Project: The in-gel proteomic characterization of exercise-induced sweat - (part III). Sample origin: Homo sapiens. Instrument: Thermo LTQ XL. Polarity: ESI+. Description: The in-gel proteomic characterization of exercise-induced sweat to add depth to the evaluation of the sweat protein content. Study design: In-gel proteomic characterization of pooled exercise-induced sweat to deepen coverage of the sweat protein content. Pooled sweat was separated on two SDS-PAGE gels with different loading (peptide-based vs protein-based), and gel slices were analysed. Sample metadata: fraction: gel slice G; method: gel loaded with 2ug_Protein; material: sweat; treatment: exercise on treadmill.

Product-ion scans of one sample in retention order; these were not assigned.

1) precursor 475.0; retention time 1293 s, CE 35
peak_mz	263.9	266.0	295.9	296.9	298.0	429.9	439.0	456.5	457.4	458.1
Relative intensity	5	21	21	4	12	7	4	5	29	100

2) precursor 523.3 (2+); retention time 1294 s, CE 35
peak_mz	238.1	379.9	405.7	414.4	423.4	460.1	489.4	503.1	504.7	505.5	514.2	590.4	758.5	845.5
Relative intensity	6	15	11	100	32	6	4	6	7	33	11	13	21	12

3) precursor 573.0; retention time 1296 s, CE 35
peak_mz	383.1	459.1
Relative intensity	25	100

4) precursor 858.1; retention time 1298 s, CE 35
peak_mz	582.1	712.6	839.5	840.6	841.6
Relative intensity	8	5	7	39	100

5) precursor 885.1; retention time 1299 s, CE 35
peak_mz	445.1	463.3	464.1	465.2	513.4	612.3	613.3	683.3	684.3	761.4	779.4	864.8	866.4	867.5
Relative intensity	13	5	11	15	100	14	24	7	13	5	7	27	11	9

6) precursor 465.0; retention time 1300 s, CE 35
peak_mz	445.1	447.0	448.1
Relative intensity	100	21	6

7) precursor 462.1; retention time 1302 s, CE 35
peak_mz	178.0	427.2	428.1	444.0	445.1
Relative intensity	17	12	26	26	100

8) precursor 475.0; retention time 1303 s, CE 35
peak_mz	264.0	265.9	295.9	297.0	298.0	429.9	439.0	457.3	458.1
Relative intensity	4	20	20	5	11	7	4	24	100

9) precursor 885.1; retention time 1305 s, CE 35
peak_mz	445.1	464.1	465.1	513.5	600.5	612.2	613.3	684.3	779.4	864.4	865.1	866.4	867.4	868.6
Relative intensity	17	17	19	100	7	16	27	22	7	7	15	17	14	8

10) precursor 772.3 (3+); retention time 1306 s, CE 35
peak_mz	673.9	679.8	756.1	791.7	805.4	835.0	835.7	870.4	871.1	906.3	1019.0	1019.7
Relative intensity	7	100	33	6	5	14	7	7	5	9	7	8

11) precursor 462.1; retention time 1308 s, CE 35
peak_mz	178.1	427.2	428.1	444.0	445.0
Relative intensity	17	13	26	27	100

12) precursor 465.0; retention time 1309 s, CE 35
peak_mz	445.1	447.0	448.0
Relative intensity	100	20	6

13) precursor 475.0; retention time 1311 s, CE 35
peak_mz	264.0	265.9	295.9	296.9	297.9	429.9	439.0	457.0	458.0
Relative intensity	4	19	17	5	11	7	4	20	100

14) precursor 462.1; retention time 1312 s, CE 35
peak_mz	178.0	427.0	428.1	443.4	444.2	445.1
Relative intensity	19	14	29	4	36	100

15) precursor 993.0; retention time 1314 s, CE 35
peak_mz	415.3	575.0	864.6	902.5	908.1	928.7	929.7	943.6	948.6	951.5	956.3	957.5	974.4	975.6
Relative intensity	23	21	27	22	20	59	19	21	36	63	38	22	81	100

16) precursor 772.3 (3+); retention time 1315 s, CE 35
peak_mz	484.3	514.4	679.8	736.3	754.3	755.9	756.8	805.3	835.0	870.5	906.0	1019.1
Relative intensity	6	5	100	6	9	41	5	6	19	18	5	11

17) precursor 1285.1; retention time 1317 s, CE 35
peak_mz	750.3	766.2	861.6	921.6	1010.7	1074.2	1102.8	1119.7	1155.8	1249.5	1253.4	1254.5	1266.5	1267.8
Relative intensity	30	34	32	32	60	53	32	35	45	41	39	62	100	40

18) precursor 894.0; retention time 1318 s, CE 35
peak_mz	296.9	338.9	356.0	429.9	473.9	860.2	876.5	877.2	878.1
Relative intensity	9	9	4	14	100	5	7	10	4

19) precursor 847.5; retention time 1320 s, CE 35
peak_mz	343.2	412.2	430.3	460.3	488.2	529.4	676.5	683.5	684.4	701.4	812.5	828.5	829.6	830.6
Relative intensity	100	14	76	14	17	17	26	19	34	21	26	29	92	69

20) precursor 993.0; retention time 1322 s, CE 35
peak_mz	513.3	562.7	653.7	763.9	815.3	859.8	928.3	948.5	951.5	955.9	974.5	975.6	976.6	980.0
Relative intensity	35	23	21	20	18	17	25	62	40	25	81	100	28	21

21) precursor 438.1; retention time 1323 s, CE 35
peak_mz	175.2	210.0	226.1	402.3	409.0	419.1	420.1	421.1	429.1
Relative intensity	11	53	10	11	4	26	100	14	5

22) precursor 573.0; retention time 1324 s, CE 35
peak_mz	383.0	459.1
Relative intensity	26	100

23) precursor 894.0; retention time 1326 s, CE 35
peak_mz	472.1	473.1	474.1	530.5	565.6	716.0	830.0	849.3	858.6	859.2	875.4	876.2	877.3	884.8
Relative intensity	17	31	22	19	8	7	7	18	20	14	31	100	27	21

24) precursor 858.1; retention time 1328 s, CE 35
peak_mz	554.4	582.3	712.4	839.3	840.6	841.6
Relative intensity	4	9	4	7	52	100

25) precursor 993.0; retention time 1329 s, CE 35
peak_mz	474.3	519.3	646.5	819.9	841.1	928.8	948.9	956.8	958.0	960.6	974.6	975.4	976.3	981.6
Relative intensity	21	19	20	20	28	19	42	28	29	23	80	100	34	21

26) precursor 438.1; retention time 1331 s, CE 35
peak_mz	175.1	210.0	211.1	226.0	402.4	419.1	420.1	428.5
Relative intensity	8	40	5	5	8	28	100	9

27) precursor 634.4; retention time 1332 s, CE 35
peak_mz	246.2	259.2	304.1	347.3	361.2	375.2	389.2	393.3	443.0	450.4	460.5	488.2	599.6	616.4
Relative intensity	21	18	26	22	50	100	47	15	33	65	48	37	27	16

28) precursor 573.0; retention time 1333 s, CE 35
peak_mz	362.8	383.0	459.0
Relative intensity	5	26	100

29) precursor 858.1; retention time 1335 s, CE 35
peak_mz	582.0	694.3	712.4	822.4	839.7	840.7	841.5
Relative intensity	8	4	4	6	23	58	100

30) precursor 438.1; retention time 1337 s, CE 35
peak_mz	158.2	175.3	210.0	345.9	347.0	389.0	402.1	419.1	420.2	421.2	428.6	429.3
Relative intensity	4	5	34	10	6	4	12	36	100	21	7	4

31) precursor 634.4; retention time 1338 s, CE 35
peak_mz	246.3	259.1	304.1	347.3	361.3	375.3	389.3	393.3	443.3	450.4	460.3	488.5	599.6	616.4
Relative intensity	27	18	26	19	34	100	40	18	34	58	58	29	31	22

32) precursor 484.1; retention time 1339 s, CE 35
peak_mz	200.0	232.1	258.0	273.1	307.0	323.0	334.1	368.1	375.1	377.1	393.1	425.1	466.3	467.1
Relative intensity	21	23	16	27	19	58	18	15	16	44	64	22	50	100

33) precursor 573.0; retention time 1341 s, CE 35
peak_mz	382.9	442.0	459.1
Relative intensity	26	4	100

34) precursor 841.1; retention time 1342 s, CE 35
peak_mz	487.4	488.5	629.0	654.5	655.5	656.4	691.4	709.3	726.3	776.7	822.5	823.6	824.4	825.1
Relative intensity	17	22	15	16	26	47	20	34	26	20	75	100	19	20

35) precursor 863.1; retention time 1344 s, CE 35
peak_mz	440.3	441.1	442.2	443.3	445.2	651.1	652.1	747.4	798.6	825.5	842.0	844.5	845.4	846.9
Relative intensity	30	34	25	88	24	77	100	14	18	12	14	66	61	24

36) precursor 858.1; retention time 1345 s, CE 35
peak_mz	582.2	695.4	712.4	839.6	840.6	841.5
Relative intensity	8	4	4	9	65	100

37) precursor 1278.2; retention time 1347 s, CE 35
peak_mz	478.3	813.3	841.2	848.3	858.3	923.6	1021.2	1132.5	1163.5	1226.5	1242.7	1259.3	1260.9	1262.2
Relative intensity	33	25	47	58	65	50	89	70	51	38	100	56	49	26

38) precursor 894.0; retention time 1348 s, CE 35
peak_mz	471.1	472.0	473.1	474.1	683.2	829.8	849.2	859.1	859.9	873.1	875.4	876.1	877.0	881.4
Relative intensity	15	12	56	57	11	12	15	40	13	15	28	100	39	10

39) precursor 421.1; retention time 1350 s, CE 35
peak_mz	210.0	403.1	404.1
Relative intensity	100	6	26

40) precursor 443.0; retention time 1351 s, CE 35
peak_mz	156.1	200.0	232.0	265.0	266.0	323.1	336.1	425.3	426.1
Relative intensity	6	37	9	28	100	15	12	9	41

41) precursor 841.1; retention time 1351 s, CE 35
peak_mz	553.5	656.5	691.1	695.4	709.1	743.8	806.7	810.1	816.4	822.5	823.4	824.4	825.5	828.4
Relative intensity	19	33	22	22	39	28	19	15	15	51	100	40	17	18

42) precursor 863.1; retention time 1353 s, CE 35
peak_mz	440.2	441.2	442.1	443.2	473.4	651.2	652.1	747.1	838.8	844.0	844.7	845.4	846.6	850.7
Relative intensity	31	49	55	71	24	100	77	20	21	53	57	81	45	30

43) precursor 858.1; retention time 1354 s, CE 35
peak_mz	582.2	694.5	822.6	826.7	839.8	840.7	841.5
Relative intensity	5	6	7	5	17	59	100

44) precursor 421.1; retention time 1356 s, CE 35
peak_mz	210.0	403.2	404.0
Relative intensity	100	10	27

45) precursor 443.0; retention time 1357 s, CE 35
peak_mz	156.1	200.0	232.1	265.0	266.0	323.1	336.1	425.1	426.1
Relative intensity	5	36	10	29	100	16	11	7	43

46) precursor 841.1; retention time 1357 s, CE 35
peak_mz	580.3	598.4	624.6	691.4	695.3	709.3	787.2	804.4	810.3	819.5	822.5	823.7	824.7	827.6
Relative intensity	31	20	22	30	42	49	21	19	25	18	68	100	27	75

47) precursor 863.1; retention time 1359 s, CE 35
peak_mz	440.3	441.3	442.3	443.1	650.4	651.3	652.0	798.5	827.3	842.0	844.2	845.4	846.3	852.1
Relative intensity	31	51	35	35	26	100	76	15	18	15	31	86	37	21

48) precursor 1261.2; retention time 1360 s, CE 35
peak_mz	840.3	841.4	1050.6	1067.8	1098.7	1113.9	1154.9	1159.5	1197.1	1203.8	1225.0	1225.9	1230.7	1242.7
Relative intensity	70	46	57	78	65	62	49	98	62	70	100	48	45	87

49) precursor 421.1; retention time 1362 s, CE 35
peak_mz	210.0	403.2	404.0
Relative intensity	100	9	26

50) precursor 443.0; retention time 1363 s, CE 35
peak_mz	156.0	200.0	232.0	265.0	266.0	323.1	336.0	425.1	426.1
Relative intensity	5	35	10	29	100	14	11	9	40

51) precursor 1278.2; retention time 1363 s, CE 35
peak_mz	776.5	784.8	801.7	857.3	962.3	1012.5	1068.4	1087.7	1211.8	1229.3	1233.8	1239.8	1241.1	1260.5
Relative intensity	21	45	29	18	41	17	31	24	17	26	39	26	50	100

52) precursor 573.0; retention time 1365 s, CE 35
peak_mz	383.1	459.0
Relative intensity	24	100

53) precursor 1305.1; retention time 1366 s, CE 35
peak_mz	599.6	881.0	933.8	939.0	964.4	1007.6	1059.8	1090.6	1095.0	1114.5	1201.6	1259.9	1274.5	1286.8
Relative intensity	13	47	17	8	16	18	12	51	8	32	37	13	100	23

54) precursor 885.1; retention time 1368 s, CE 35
peak_mz	445.1	462.2	463.1	464.1	465.1	513.3	613.3	674.2	684.3	841.7	864.9	866.4	867.4	868.3
Relative intensity	54	20	23	54	100	48	20	24	16	28	61	37	93	26

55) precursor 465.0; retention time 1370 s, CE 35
peak_mz	445.1	446.9	448.1
Relative intensity	100	18	5

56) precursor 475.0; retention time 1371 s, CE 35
peak_mz	263.9	266.1	295.9	297.0	297.9	430.0	439.0	457.0	458.0
Relative intensity	4	15	20	6	10	6	4	20	100

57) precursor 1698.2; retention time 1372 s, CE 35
peak_mz	806.5	927.6	1358.4	1467.3	1571.1	1603.1	1635.6	1670.1
Relative intensity	77	87	43	93	32	18	30	100

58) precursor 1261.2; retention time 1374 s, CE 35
peak_mz	708.3	723.7	1023.7	1045.1	1070.1	1097.9	1098.9	1102.7	1111.5	1113.7	1128.7	1151.3	1159.4	1199.7
Relative intensity	27	46	51	36	30	28	35	99	100	43	29	35	68	36

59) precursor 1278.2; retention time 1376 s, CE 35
peak_mz	472.4	504.3	553.0	734.0	915.4	939.6	947.4	974.6	1005.5	1031.7	1089.0	1229.8	1259.9	1261.1
Relative intensity	100	53	55	37	53	38	45	53	94	78	36	75	40	69

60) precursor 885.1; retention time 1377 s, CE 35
peak_mz	445.1	446.2	462.1	463.0	464.0	465.1	513.4	613.3	674.2	864.0	864.9	866.9	867.7	868.6
Relative intensity	45	20	19	15	59	61	100	13	23	25	68	43	37	13
